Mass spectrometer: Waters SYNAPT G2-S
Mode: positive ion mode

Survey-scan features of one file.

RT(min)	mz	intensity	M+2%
9.64	825.5253	1.1e4	-
9.64	814.5132	9.9e3	-
9.64	669.4174	9.9e3	-
9.64	806.4989	9.5e3	-
9.64	822.5128	9.4e3	-
9.64	655.4096	9.3e3	-
9.64	788.4889	9.2e3	-
9.64	745.4579	9.0e3	-
9.64	707.4370	8.8e3	-
9.64	686.4204	8.5e3	-
9.64	691.4260	8.4e3	-
9.64	766.4744	8.4e3	-
9.64	731.4493	8.3e3	-
9.64	654.4010	8.3e3	-
9.64	659.4097	8.3e3	-
9.64	709.1112	8.2e3	-
9.64	682.4367	8.2e3	-
9.64	681.4365	8.2e3	-
9.64	758.4636	8.1e3	-
9.64	835.5240	8.0e3	-
9.64	730.2514	8.0e3	-
9.64	678.4134	7.8e3	-
9.64	766.4976	7.8e3	-
9.64	848.5362	7.7e3	-
9.64	776.5018	7.4e3	-
9.64	738.9576	7.1e3	-
9.64	801.4952	7.0e3	-
9.64	839.5380	7.0e3	-
9.64	648.3990	6.9e3	-
9.64	718.4377	6.7e3	-
9.64	756.6675	6.5e3	-
9.64	741.6599	6.3e3	-
9.64	796.9984	6.1e3	-
9.64	712.9418	6.0e3	-
9.64	834.0210	6.0e3	-
9.64	660.0801	5.6e3	-
9.64	720.9503	5.6e3	-
9.64	758.8034	5.3e3	-
9.64	748.0639	4.7e3	-
9.64	728.7895	4.6e3	-
9.70	724.4488	1.7e4	-
9.70	712.4420	1.5e4	-
9.70	768.4770	1.4e4	-
9.70	778.4899	1.4e4	-
9.70	711.4490	1.4e4	-
9.70	762.4725	1.4e4	-
9.70	749.4737	1.4e4	-
9.70	767.4797	1.4e4	-
9.70	701.4424	1.3e4	-
9.70	673.4202	1.3e4	-
9.70	740.4643	1.3e4	-
9.70	750.4681	1.3e4	-
9.70	777.4918	1.2e4	-
9.70	702.4407	1.2e4	-
9.70	799.5045	1.1e4	-
9.70	719.4483	1.1e4	-
9.70	732.4648	1.0e4	-
9.70	705.4349	1.0e4	-
9.70	739.4689	1.0e4	-
9.70	757.4712	9.8e3	-
9.70	795.5118	9.2e3	-
9.70	727.4428	9.2e3	-
9.70	756.4835	8.8e3	100
9.70	741.8612	8.3e3	-
9.70	735.4742	8.3e3	-
9.70	639.3936	8.2e3	-
9.70	810.5227	7.6e3	-
9.70	657.4097	7.3e3	-
9.70	744.8611	6.8e3	-
9.70	771.0794	6.7e3	-
9.70	170.0967	6.7e3	-
9.70	779.8815	6.6e3	-
9.70	782.9865	6.3e3	-
9.70	624.3860	6.3e3	-
9.70	741.9574	6.2e3	-
9.70	733.9535	5.9e3	-
9.70	705.2641	5.5e3	-
9.70	789.0033	5.4e3	-
9.70	680.0922	5.2e3	-
9.70	774.2738	4.9e3	-
9.76	739.4555	1.4e4	-
9.76	733.4562	1.4e4	81
9.76	676.4244	1.3e4	-
9.76	679.4277	1.2e4	-
9.76	790.4935	1.1e4	-
9.76	793.4997	1.1e4	-
9.76	687.4270	1.1e4	-
9.76	837.5281	1.1e4	-
9.76	791.5039	1.0e4	-
9.76	841.5260	9.5e3	-
9.76	705.4510	9.4e3	-
9.76	768.4663	9.0e3	-
9.76	774.4758	8.8e3	-
9.76	783.5067	8.6e3	-
9.76	689.4243	8.5e3	-
9.76	830.5169	8.4e3	-
9.76	722.4663	8.3e3	-
9.76	690.4347	8.1e3	-
9.76	770.4915	7.9e3	-
9.76	702.2639	7.8e3	-
9.76	846.5358	7.8e3	-
9.76	743.4618	7.6e3	-
9.76	753.6642	7.3e3	-
9.76	732.0642	6.8e3	-
9.76	769.8903	6.5e3	-
9.76	719.7843	6.5e3	-
9.76	713.4591	6.4e3	-
9.76	751.2935	6.4e3	-
9.76	753.2693	5.6e3	-
9.76	704.4343	5.2e3	-
9.76	700.9494	5.1e3	-
9.76	708.6490	5.1e3	-
9.76	796.0039	4.2e3	-
9.85	782.4893	1.5e4	-
9.85	744.4678	1.5e4	-
9.85	785.4855	1.1e4	-
9.85	817.5202	1.1e4	-
9.85	715.4460	1.1e4	-
9.85	734.4686	1.0e4	-
9.85	764.4833	1.0e4	-
9.85	736.4538	9.7e3	-
9.85	729.4534	9.7e3	-
9.85	765.4715	9.2e3	-
9.85	747.4595	8.6e3	-
9.85	744.6623	6.7e3	-
9.85	712.2699	5.9e3	-
9.85	849.5299	5.4e3	-
9.85	791.2939	5.1e3	-
9.91	782.5661	1.5e4	-
9.91	697.4314	1.4e4	-
9.91	755.4759	1.3e4	-
9.91	714.4467	1.3e4	-
9.91	718.4500	1.3e4	-
9.91	726.4566	1.2e4	-
9.91	794.4962	1.1e4	-
9.91	667.4176	9.6e3	-
9.91	804.5480	8.8e3	-
9.91	725.4628	8.8e3	-
9.91	727.2490	8.5e3	-
9.91	727.0507	7.8e3	-
9.91	746.4802	7.6e3	-
9.91	729.2752	7.5e3	-
9.91	641.3965	7.1e3	-
9.91	692.0310	6.1e3	-
9.91	759.9781	6.1e3	-
9.91	734.8676	6.0e3	-
9.91	642.3960	5.8e3	-
9.91	703.9411	5.7e3	-
9.91	744.1290	5.5e3	-
9.91	747.8602	5.3e3	-
9.91	735.6590	5.1e3	-
9.91	692.2244	4.9e3	-
9.91	827.5325	4.6e3	-
9.91	665.7435	4.4e3	-
9.91	754.4882	4.2e3	-
9.91	728.9536	4.2e3	-
9.99	785.4919	1.2e4	-
9.99	776.4870	9.3e3	-
9.99	707.2670	7.2e3	-
9.99	717.2611	7.2e3	-
9.99	737.9676	6.6e3	-
9.99	746.2857	6.0e3	-
9.99	672.9169	5.9e3	-
9.99	843.5392	5.8e3	-
9.99	658.5705	5.1e3	-
9.99	755.0808	5.0e3	-
9.99	690.0921	5.0e3	-
9.99	739.1235	4.9e3	-
9.99	724.1181	4.9e3	-
9.99	680.2570	4.7e3	-
10.05	738.4628	1.5e4	-
10.05	713.4472	9.0e3	-
10.05	671.4188	8.9e3	-
10.05	663.4079	6.8e3	-
10.05	776.6815	6.8e3	-
10.05	759.2728	6.5e3	-
10.05	696.4407	6.3e3	-
10.05	841.5175	4.9e3	-
10.05	707.1040	4.8e3	-
10.05	809.5078	4.8e3	-
10.05	699.1060	4.7e3	-
10.13	674.4226	1.2e4	-
10.13	662.4142	9.4e3	-
10.13	685.4239	9.4e3	-
10.13	691.4354	9.2e3	-
10.13	677.4181	9.2e3	-
10.13	766.4883	8.9e3	-
10.13	653.4050	8.8e3	-
10.13	675.4181	8.5e3	-
10.13	787.4916	7.6e3	-
10.13	701.4310	7.0e3	-
10.13	719.2764	6.0e3	-
10.13	721.0461	5.9e3	-
10.13	732.8525	5.5e3	-
10.13	736.2843	5.5e3	-
10.13	660.4119	5.3e3	-
10.13	709.7706	5.2e3	-
10.13	699.7654	5.1e3	-
10.13	707.4561	5.1e3	-
10.13	711.2515	5.1e3	-
